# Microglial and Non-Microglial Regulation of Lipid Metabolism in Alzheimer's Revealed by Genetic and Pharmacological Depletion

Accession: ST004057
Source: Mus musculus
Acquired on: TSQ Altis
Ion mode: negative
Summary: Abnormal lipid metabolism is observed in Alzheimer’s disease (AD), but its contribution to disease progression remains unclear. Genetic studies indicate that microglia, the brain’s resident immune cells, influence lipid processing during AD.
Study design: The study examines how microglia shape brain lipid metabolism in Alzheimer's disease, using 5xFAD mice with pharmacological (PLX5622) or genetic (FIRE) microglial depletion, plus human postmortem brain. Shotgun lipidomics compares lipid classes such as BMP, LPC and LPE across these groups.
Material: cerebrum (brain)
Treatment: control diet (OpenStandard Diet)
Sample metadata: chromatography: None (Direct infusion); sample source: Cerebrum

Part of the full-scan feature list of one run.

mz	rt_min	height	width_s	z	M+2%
909.5	0.25	4.9e4	20	-	-
952.8	0.25	4.6e4	18	-	-
663.6	0.25	4.2e4	6	-	-
705.8	0.25	4.1e4	12	-	-
983.7	0.25	3.8e4	6	-	-
923.8	0.25	3.7e4	10	-	-
682.5	0.25	3.6e4	9	-	-
994.8	0.25	3.4e4	6	-	-
930.6	0.25	3.3e4	17	1	-
996.9	0.25	2.9e4	11	-	-
911.1	0.25	2.5e4	8	-	-
734.7	0.27	5.6e4	11	1	-
978.5	0.27	5.5e4	6	1	-
917.5	0.27	5.5e4	9	-	-
601.6	0.27	5.3e4	12	-	-
713.7	0.27	5.2e4	11	-	-
824.0	0.27	5.1e4	16	-	-
800.7	0.27	5.1e4	9	-	-
890.1	0.27	5.0e4	10	-	-
718.2	0.27	5.0e4	8	-	-
670.1	0.27	4.9e4	5	-	-
691.8	0.27	4.9e4	22	-	-
794.0	0.27	4.8e4	11	-	-
662.8	0.27	4.7e4	9	-	-
829.5	0.27	4.7e4	10	-	-
717.4	0.27	4.0e4	13	-	-
650.6	0.27	3.9e4	10	-	-
915.7	0.27	3.6e4	10	-	-
669.3	0.27	3.6e4	10	-	-
645.1	0.27	3.6e4	12	-	-
900.4	0.27	3.6e4	6	-	-
988.8	0.27	3.5e4	6	-	-
607.2	0.27	3.3e4	4	-	-
743.3	0.27	3.1e4	10	-	-
959.6	0.27	2.8e4	23	-	-
656.3	0.28	5.7e4	5	-	-
980.6	0.28	5.6e4	10	1	-
657.9	0.28	5.5e4	13	-	-
647.9	0.28	5.1e4	7	-	-
702.2	0.28	5.1e4	19	-	-
737.9	0.28	5.1e4	14	-	-
651.8	0.28	4.6e4	15	-	-
925.5	0.28	4.3e4	17	-	-
755.3	0.28	4.1e4	9	-	-
922.9	0.28	4.0e4	11	-	-
868.7	0.28	3.9e4	34	-	-
998.3	0.28	3.8e4	11	-	-
911.9	0.28	3.8e4	6	1	-
928.8	0.28	3.7e4	14	-	-
863.3	0.28	3.4e4	2	-	-
978.0	0.28	3.3e4	8	-	-
681.8	0.28	3.2e4	2	-	-
937.6	0.28	3.1e4	16	-	-
945.3	0.28	2.7e4	10	-	-
971.0	0.28	2.7e4	15	-	-
767.1	0.29	8.6e4	6	-	-
673.5	0.29	8.2e4	10	1	-
715.9	0.29	6.7e4	3	-	-
629.0	0.29	6.7e4	6	-	-
763.9	0.29	6.3e4	8	-	-
696.0	0.29	6.2e4	14	-	-
986.6	0.29	6.1e4	11	-	-
751.5	0.29	5.7e4	14	-	-
668.7	0.29	5.6e4	6	-	-
637.6	0.29	5.4e4	10	-	-
841.8	0.29	5.3e4	6	-	-
694.1	0.29	5.2e4	9	-	-
873.7	0.29	5.2e4	10	-	-
691.3	0.29	5.0e4	10	-	-
758.6	0.29	4.8e4	8	-	-
714.8	0.29	4.8e4	9	-	-
712.8	0.29	4.7e4	14	-	-
852.7	0.29	4.5e4	18	-	-
933.4	0.29	4.4e4	14	-	-
632.9	0.29	4.3e4	13	-	-
898.6	0.29	4.3e4	6	-	-
721.3	0.29	3.9e4	16	-	-
928.4	0.29	3.9e4	8	-	-
991.0	0.29	3.9e4	10	-	-
817.9	0.29	2.9e4	6	-	-
752.0	0.31	8.7e4	4	-	-
669.7	0.31	8.0e4	11	-	-
695.4	0.31	7.1e4	21	1	-
670.7	0.31	6.9e4	13	-	-
666.6	0.31	6.7e4	11	-	-
754.8	0.31	6.5e4	10	-	-
759.8	0.31	6.3e4	5	-	-
860.9	0.31	5.3e4	10	-	-
988.4	0.31	5.3e4	3	-	-
798.7	0.31	5.3e4	20	1	-
702.9	0.31	5.1e4	8	-	-
940.5	0.31	5.1e4	11	-	-
660.7	0.31	5.1e4	12	-	-
633.8	0.31	5.1e4	12	-	-
754.2	0.31	5.1e4	5	-	-
629.9	0.31	4.9e4	21	-	-
847.6	0.31	4.7e4	12	-	-
871.3	0.31	4.6e4	18	1	-
984.4	0.31	4.2e4	14	1	-
719.1	0.31	4.1e4	9	-	-
801.6	0.31	4.0e4	11	-	-
927.2	0.31	3.9e4	7	-	-
979.7	0.31	3.6e4	12	-	-
624.3	0.31	3.4e4	6	-	-
955.4	0.31	3.2e4	6	1	-
958.3	0.31	2.6e4	10	-	-
995.4	0.31	2.6e4	6	-	-
720.9	0.32	8.6e4	5	-	-
712.1	0.32	7.6e4	22	-	-
620.7	0.32	5.9e4	18	-	-
607.7	0.32	5.8e4	7	-	-
700.1	0.32	5.7e4	4	-	-
878.2	0.32	5.6e4	13	-	-
667.8	0.32	5.5e4	15	-	-
687.1	0.32	5.4e4	9	-	-
711.2	0.32	5.3e4	6	-	-
895.5	0.32	5.2e4	7	-	-
647.4	0.32	5.2e4	10	-	-
627.9	0.32	5.0e4	11	-	-
853.5	0.32	5.0e4	20	-	-
815.1	0.32	4.8e4	14	-	-
902.7	0.32	4.5e4	10	-	-
931.7	0.32	4.4e4	10	-	-
869.7	0.32	4.3e4	10	-	-
683.9	0.32	4.2e4	6	-	-
973.5	0.32	4.1e4	4	-	-
653.7	0.32	4.0e4	27	-	-
893.7	0.32	3.8e4	15	-	-
953.4	0.32	3.8e4	10	-	-
982.6	0.32	3.4e4	10	-	-
709.4	0.33	9.8e4	14	-	-
612.8	0.33	7.7e4	16	-	-
867.4	0.33	7.1e4	11	-	-
765.0	0.33	6.2e4	13	-	-
680.8	0.33	5.6e4	16	-	-
699.7	0.33	5.5e4	13	-	-
861.8	0.33	5.4e4	10	-	-
871.7	0.33	5.3e4	8	-	-
656.9	0.33	5.2e4	37	-	-
649.4	0.33	4.9e4	10	-	-
910.0	0.33	4.8e4	7	-	-
682.9	0.33	4.7e4	8	-	-
934.5	0.33	4.0e4	9	-	-
929.2	0.33	4.0e4	19	-	-
888.2	0.33	3.9e4	8	-	-
961.1	0.33	3.8e4	11	-	-
638.9	0.33	3.7e4	17	-	-
906.5	0.33	3.6e4	7	-	-
960.5	0.33	3.5e4	10	-	-
945.7	0.33	3.5e4	11	-	-
790.1	0.35	7.6e4	10	-	-
757.7	0.35	7.0e4	11	-	-
643.4	0.35	6.6e4	4	-	-
659.4	0.35	6.1e4	15	-	-
604.6	0.35	6.0e4	6	-	-
661.5	0.35	5.9e4	7	-	-
899.9	0.35	5.7e4	18	-	-
613.7	0.35	5.5e4	9	-	-
743.0	0.35	5.4e4	5	-	-
631.8	0.35	5.4e4	18	-	-
948.5	0.35	5.3e4	5	1	-
935.8	0.35	4.6e4	10	-	-
733.7	0.35	4.6e4	19	-	-
630.5	0.35	4.1e4	14	-	-
905.9	0.35	4.0e4	12	-	-
999.1	0.35	3.1e4	10	-	-
818.6	0.36	7.7e4	11	-	-
606.8	0.36	7.2e4	15	-	-
891.0	0.36	6.9e4	3	-	-
813.5	0.36	6.2e4	14	-	-
625.8	0.36	5.9e4	14	-	-
851.5	0.36	5.9e4	11	-	-
672.6	0.36	5.8e4	11	-	-
777.2	0.36	5.7e4	10	-	-
900.6	0.36	5.7e4	17	-	-
783.3	0.36	5.5e4	7	-	-
733.1	0.36	5.5e4	18	-	-
815.5	0.36	5.1e4	14	-	-
993.5	0.36	5.0e4	4	-	-
816.3	0.36	4.9e4	14	-	-
854.8	0.36	4.9e4	13	1	-
618.7	0.36	4.7e4	11	-	-
663.2	0.36	4.7e4	11	-	-
808.9	0.36	4.6e4	5	-	-
968.0	0.36	4.6e4	6	-	-
932.6	0.36	4.4e4	16	-	-
723.9	0.36	4.1e4	14	-	-
943.1	0.36	4.0e4	7	-	-
697.4	0.36	3.7e4	4	-	-
999.5	0.36	3.7e4	3	-	-
864.1	0.36	3.7e4	11	-	-
799.4	0.36	3.7e4	16	-	-
987.6	0.36	3.0e4	16	-	-
954.4	0.36	2.8e4	8	-	-
904.9	0.36	2.0e4	9	-	-
711.4	0.37	8.7e4	4	-	-
761.3	0.37	8.2e4	8	-	-
748.8	0.37	7.8e4	6	1	-
735.5	0.37	7.6e4	5	-	-
679.6	0.37	6.9e4	18	-	-
